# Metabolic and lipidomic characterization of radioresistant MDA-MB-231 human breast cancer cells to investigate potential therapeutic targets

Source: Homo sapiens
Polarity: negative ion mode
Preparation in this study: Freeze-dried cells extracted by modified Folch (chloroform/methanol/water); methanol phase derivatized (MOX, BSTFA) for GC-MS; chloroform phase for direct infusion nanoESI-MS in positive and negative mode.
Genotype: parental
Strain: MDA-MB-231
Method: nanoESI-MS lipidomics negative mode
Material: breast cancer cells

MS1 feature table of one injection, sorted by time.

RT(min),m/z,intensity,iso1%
0.05,863.3,3.7e3,-
0.05,592.5,3.3e3,-
0.05,812.4,3.0e3,-
0.05,776.6,2.9e3,70
0.05,579.7,2.8e3,-
0.05,804.5,2.5e3,-
0.05,831.2,2.3e3,-
0.06,596.9,3.2e3,-
0.06,580.8,3.2e3,-
0.06,1065.6,2.8e3,-
0.06,630.2,2.6e3,-
0.06,791.5,2.5e3,-
0.06,641.2,2.4e3,-
0.06,649.1,2.3e3,-
0.06,610.7,6.3e3,-
0.06,614.0,3.3e3,-
0.06,635.0,2.9e3,-
0.06,537.8,6.4e3,-
0.06,642.0,2.3e3,-
0.06,857.5,2.3e3,-
0.06,534.4,5.8e3,-
0.06,606.3,3.0e3,-
0.06,615.1,2.9e3,-
0.06,1063.7,2.3e3,-
0.06,596.1,6.4e3,-
0.06,759.7,6.4e3,-
0.06,583.7,5.3e3,-
0.06,748.6,5.0e3,-
0.06,805.6,4.5e3,-
0.06,588.4,3.8e3,-
0.06,539.7,3.4e3,-
0.06,861.9,2.9e3,-
0.06,602.0,2.8e3,-
0.06,812.5,2.7e3,-
0.07,809.7,3.5e3,-
0.07,844.5,3.2e3,-
0.07,637.1,2.5e3,-
0.07,747.7,6.1e3,-
0.07,810.6,3.6e3,-
0.07,600.2,3.0e3,-
0.07,1066.1,2.8e3,-
0.07,775.6,3.5e3,-
0.07,789.6,5.4e3,-
0.07,776.5,3.2e3,-
0.07,750.7,2.8e3,-
0.07,624.0,2.5e3,-
0.07,617.0,3.2e3,-
0.07,618.0,3.1e3,-
0.07,633.8,2.8e3,-
0.07,591.0,2.7e3,-
0.07,523.2,2.5e3,-
0.08,558.5,6.0e3,-
0.08,604.9,2.5e3,58
0.08,835.6,5.7e3,-
0.08,611.4,4.5e3,-
0.08,540.2,4.2e3,-
0.08,551.0,3.1e3,-
0.08,639.9,2.8e3,-
0.08,556.3,2.4e3,-
0.08,568.2,6.3e3,43
0.08,511.1,6.3e3,-
0.08,888.6,4.1e3,85
0.08,589.7,3.5e3,-
0.08,1012.4,2.6e3,-
0.08,1061.1,2.4e3,-
0.08,886.7,5.5e3,-
0.08,595.4,4.9e3,-
0.08,718.6,4.8e3,-
0.08,578.3,4.5e3,-
0.08,592.1,4.3e3,-
0.08,784.0,4.3e3,-
0.08,766.6,2.6e3,-
0.09,789.3,6.2e3,-
0.09,578.1,5.3e3,-
0.09,858.6,2.3e3,-
0.09,509.3,6.2e3,-
0.09,863.7,5.7e3,-
0.09,511.1,5.4e3,-
0.09,593.2,4.1e3,-
0.09,597.1,3.9e3,-
0.09,588.7,3.7e3,-
0.09,776.6,3.5e3,-
0.09,1069.2,2.8e3,-
0.09,774.8,2.6e3,-
0.09,844.7,2.4e3,-
0.09,1039.2,2.3e3,-
0.09,619.1,3.0e3,-
0.09,595.7,2.5e3,-
0.09,626.1,2.5e3,-
0.09,837.5,3.5e3,-
0.09,762.6,2.9e3,-
0.09,722.7,2.7e3,-
0.09,642.0,2.4e3,-
0.09,693.5,2.3e3,-
0.09,861.6,4.5e3,-
0.09,1067.3,2.8e3,-
0.09,1038.1,2.6e3,-
0.09,511.8,2.3e3,-
0.10,539.5,5.5e3,-
0.10,533.1,3.5e3,-
0.10,774.6,3.3e3,-
0.10,634.3,2.7e3,-
0.10,1012.3,2.5e3,61
0.10,836.5,5.1e3,-
0.10,560.5,4.4e3,-
0.10,834.5,3.8e3,-
0.10,865.6,2.6e3,71
0.10,630.4,2.6e3,-
0.10,745.6,2.4e3,-
0.10,838.5,2.3e3,-
0.10,606.9,4.8e3,-
0.10,831.4,3.3e3,-
0.10,630.9,2.9e3,-
0.10,569.0,2.3e3,-
0.10,596.3,5.1e3,-
0.10,567.2,5.1e3,-
0.10,615.4,3.3e3,-
0.10,1065.6,3.2e3,-
0.10,821.6,3.0e3,47
0.10,812.4,2.8e3,66
0.10,750.5,2.8e3,-
0.11,559.9,5.6e3,-
0.11,557.9,3.9e3,-
0.11,607.5,3.6e3,-
0.11,576.6,2.8e3,-
0.11,832.2,2.9e3,-
0.11,758.8,2.8e3,-
0.11,582.9,6.4e3,-
0.11,808.1,5.1e3,-
0.11,818.2,2.9e3,-
0.11,626.2,2.6e3,56
0.11,607.1,4.9e3,-
0.11,806.5,3.7e3,-
0.11,778.6,2.6e3,-
0.12,1039.1,2.3e3,-
0.12,748.6,5.8e3,-
0.12,579.1,3.1e3,-
0.12,598.4,2.9e3,-
0.12,549.2,2.8e3,-
0.12,746.6,2.5e3,-
0.12,816.5,2.4e3,-
0.12,578.1,5.0e3,-
0.12,633.1,2.9e3,-
0.12,721.6,2.5e3,-
0.12,1070.6,2.4e3,64
0.12,834.5,3.4e3,-
0.12,550.8,3.3e3,-
0.12,590.9,3.3e3,-
0.12,553.1,2.6e3,-
0.12,774.8,2.5e3,-
0.12,554.2,2.3e3,-
0.12,835.6,5.6e3,76
0.12,757.7,3.5e3,-
0.12,719.6,3.3e3,-
0.12,597.3,3.0e3,-
0.12,577.5,2.9e3,-
0.12,777.4,2.3e3,-
0.13,809.5,3.6e3,-
0.13,632.1,3.2e3,-
0.13,862.5,2.9e3,-
0.13,1063.7,2.6e3,-
0.13,624.1,2.4e3,-
0.13,1037.8,2.3e3,-
0.13,864.5,3.9e3,-
0.13,859.6,2.7e3,-
0.13,777.5,2.6e3,-
0.13,820.5,2.4e3,-
0.13,639.5,2.3e3,-
0.13,599.8,3.3e3,-
0.13,540.3,3.2e3,-
0.13,791.4,2.4e3,-
0.13,760.9,6.2e3,-
0.13,758.1,5.3e3,-
0.13,844.5,3.1e3,-
0.13,512.2,2.8e3,-
0.13,1062.6,2.4e3,-
0.13,818.5,4.7e3,-
0.13,889.6,3.7e3,-
0.13,551.1,3.4e3,-
0.13,750.5,3.4e3,-
0.13,783.6,3.0e3,-
0.13,634.9,2.7e3,-
0.13,639.9,2.6e3,-
0.13,1012.6,2.4e3,-
0.13,719.4,2.4e3,-
0.14,583.0,6.3e3,-
0.14,589.3,4.3e3,-
0.14,592.4,3.5e3,-
0.14,633.5,2.7e3,-
0.14,812.4,2.7e3,-
0.14,1013.6,2.5e3,88
0.14,816.4,2.4e3,-
0.14,812.6,2.4e3,-
0.14,508.0,2.4e3,-
0.14,560.0,5.6e3,-
0.14,559.9,5.4e3,-
0.14,607.4,4.7e3,-
0.14,593.4,4.7e3,-
0.14,862.6,3.5e3,-
0.14,619.1,2.5e3,-
0.14,634.0,2.4e3,-
0.14,484.1,2.3e3,-
0.14,534.5,6.4e3,-
0.14,784.4,4.4e3,-
0.14,510.0,3.7e3,-
0.14,591.1,3.6e3,-
0.14,837.6,3.4e3,56
0.14,580.7,2.9e3,-
0.14,863.3,2.6e3,-
0.14,608.0,5.5e3,-
0.14,552.2,4.3e3,-
0.14,833.4,3.3e3,-
0.14,819.5,3.1e3,-
0.14,773.8,2.4e3,-
0.14,911.6,2.3e3,-
0.15,596.2,6.1e3,50
0.15,785.0,5.1e3,-
0.15,556.9,4.5e3,-
0.15,1014.5,3.6e3,39
0.15,836.3,3.3e3,-
0.15,836.8,3.1e3,-
0.15,549.1,2.6e3,-
0.15,820.5,2.6e3,-
0.15,626.1,2.3e3,-
0.15,592.1,4.8e3,-
0.15,613.2,3.7e3,-
0.15,764.4,3.3e3,-
0.15,1012.6,3.0e3,-
0.15,623.1,2.6e3,-
0.15,861.3,2.4e3,-
0.15,581.5,3.4e3,-
0.15,722.6,2.9e3,-
0.15,746.6,2.7e3,-
0.15,1042.5,2.5e3,-
0.15,766.6,2.4e3,72
0.15,718.7,4.0e3,71
0.15,776.7,3.6e3,-
0.15,834.3,3.1e3,-
0.15,569.1,2.9e3,-
0.15,812.4,2.7e3,-
0.15,1068.0,2.3e3,-
0.15,888.6,4.0e3,-
0.15,721.7,2.4e3,-
0.15,600.9,2.4e3,-
0.16,888.6,4.9e3,-
0.16,836.5,4.7e3,46
0.16,567.5,3.7e3,-
0.16,805.5,3.5e3,-
0.16,578.5,3.5e3,-
0.16,534.1,3.3e3,-
0.16,635.9,2.4e3,-
0.16,790.5,4.9e3,-
0.16,883.6,3.7e3,-
0.16,576.1,3.2e3,-
0.16,640.1,2.8e3,61
0.16,745.5,2.7e3,-
0.16,807.7,6.3e3,-
0.16,863.6,6.2e3,62
0.16,560.6,5.8e3,-
0.16,549.7,2.6e3,-
0.16,597.9,2.5e3,-
0.16,648.2,2.3e3,-
0.16,568.4,6.4e3,-
0.16,818.5,4.8e3,-
0.16,775.6,3.7e3,-
0.16,540.1,3.6e3,-
0.16,805.5,3.5e3,-
0.16,834.0,3.5e3,75
0.16,579.9,3.4e3,-
0.16,552.4,3.2e3,-
0.16,834.7,3.0e3,-
0.16,618.3,2.8e3,-
0.16,626.2,2.7e3,-
0.16,748.6,5.7e3,-
0.16,606.9,5.2e3,-
0.16,596.8,3.2e3,-
0.16,1065.2,3.0e3,-
0.16,750.6,2.8e3,73
0.17,565.8,6.1e3,-
0.17,588.9,4.6e3,-
0.17,511.1,6.1e3,-
0.17,617.0,3.4e3,-
0.17,597.9,3.2e3,61
0.17,569.3,3.0e3,57
0.17,721.5,2.5e3,-
0.17,483.1,2.3e3,-
0.17,1062.7,2.3e3,-
0.17,538.8,6.2e3,-
0.17,783.8,4.7e3,-
0.17,579.3,3.5e3,-
0.17,861.9,3.4e3,-
0.17,1040.7,3.3e3,-
0.17,863.6,5.9e3,-
0.17,580.2,4.1e3,-
0.17,834.6,4.1e3,-
0.17,1040.7,2.9e3,-
0.17,806.0,2.5e3,-
0.17,634.2,2.5e3,-
0.18,509.3,5.7e3,-
0.18,616.0,5.6e3,-
0.18,718.7,4.8e3,-
0.18,612.9,4.3e3,-
0.18,642.2,3.0e3,-
0.18,791.5,3.0e3,-
0.18,639.9,2.4e3,-
0.18,506.8,2.4e3,-
0.18,484.1,2.3e3,-
0.18,568.2,6.2e3,-
0.18,747.7,6.2e3,-
0.18,833.6,3.7e3,-
0.18,886.3,3.0e3,-
0.18,548.8,2.6e3,-
0.18,510.9,6.0e3,37
0.18,762.2,3.3e3,-
0.18,600.1,2.5e3,-
0.18,507.3,3.0e3,-
0.18,722.5,2.6e3,-
0.19,835.7,6.2e3,-
0.19,789.1,4.8e3,-
0.19,792.5,3.1e3,-
0.19,859.5,2.3e3,-
0.19,633.7,2.3e3,-
0.19,587.9,5.6e3,-
0.19,533.0,3.4e3,-
0.19,582.5,5.9e3,-
0.19,588.4,4.0e3,-
0.19,533.9,2.9e3,-
0.19,633.4,2.7e3,-
0.19,658.4,2.3e3,-
0.19,764.5,2.3e3,-
0.19,838.5,2.3e3,-
0.19,549.2,3.7e3,-
0.19,749.6,3.2e3,-
0.19,784.7,2.8e3,-
0.19,813.4,2.5e3,-
0.19,508.4,2.4e3,-
0.19,534.4,5.0e3,-
0.19,595.5,5.0e3,-
0.19,759.1,4.3e3,-
0.19,576.1,3.6e3,-
0.19,551.1,3.5e3,-
0.19,632.9,2.9e3,-
0.20,886.6,5.5e3,-
0.20,759.6,4.7e3,-
0.20,864.6,4.0e3,56
0.20,1065.1,2.6e3,-
0.20,1063.2,2.3e3,-
0.20,609.4,6.0e3,-
0.20,590.0,3.7e3,-
0.20,597.1,3.2e3,-
0.20,716.6,3.1e3,-
0.20,750.5,2.8e3,65
0.20,746.6,2.7e3,-
0.20,1037.8,2.5e3,-
0.20,766.5,2.4e3,-
0.20,612.3,4.8e3,-
0.20,552.2,3.6e3,-
0.20,783.3,2.5e3,-
0.20,819.4,3.3e3,-
0.20,618.0,3.2e3,-
0.20,864.3,3.0e3,-
0.20,810.8,2.6e3,-
0.20,591.5,2.4e3,-
0.21,835.8,4.2e3,-
0.21,834.5,3.7e3,-
0.21,578.8,2.9e3,-
0.21,1064.6,2.9e3,-
0.21,600.1,2.9e3,-
0.21,630.7,2.8e3,-
0.21,806.0,2.5e3,-
0.21,612.8,4.7e3,-
0.21,622.2,2.6e3,-
0.21,778.6,2.4e3,-
0.21,1089.3,2.3e3,-
0.21,621.1,2.3e3,-
0.21,785.2,5.8e3,-
0.21,616.0,5.4e3,-
0.21,596.3,4.9e3,-
0.21,718.6,4.5e3,-
0.21,567.5,3.8e3,-
0.21,607.6,3.7e3,-
0.21,1040.9,3.0e3,-
0.21,577.4,3.0e3,-
0.21,592.3,4.4e3,-
0.21,611.7,3.9e3,-
0.21,580.4,3.9e3,-
0.21,862.6,2.6e3,-
0.21,639.9,2.5e3,-
0.21,575.3,2.4e3,-
0.21,592.1,4.6e3,-
0.21,540.0,3.7e3,-
0.21,569.2,3.4e3,-
0.21,913.6,2.5e3,-
0.22,747.7,6.3e3,-
0.22,836.5,4.3e3,-
0.22,614.1,4.0e3,-
0.22,615.6,3.8e3,-
0.22,790.1,3.6e3,-
0.22,776.6,3.2e3,-
0.22,549.0,2.7e3,-
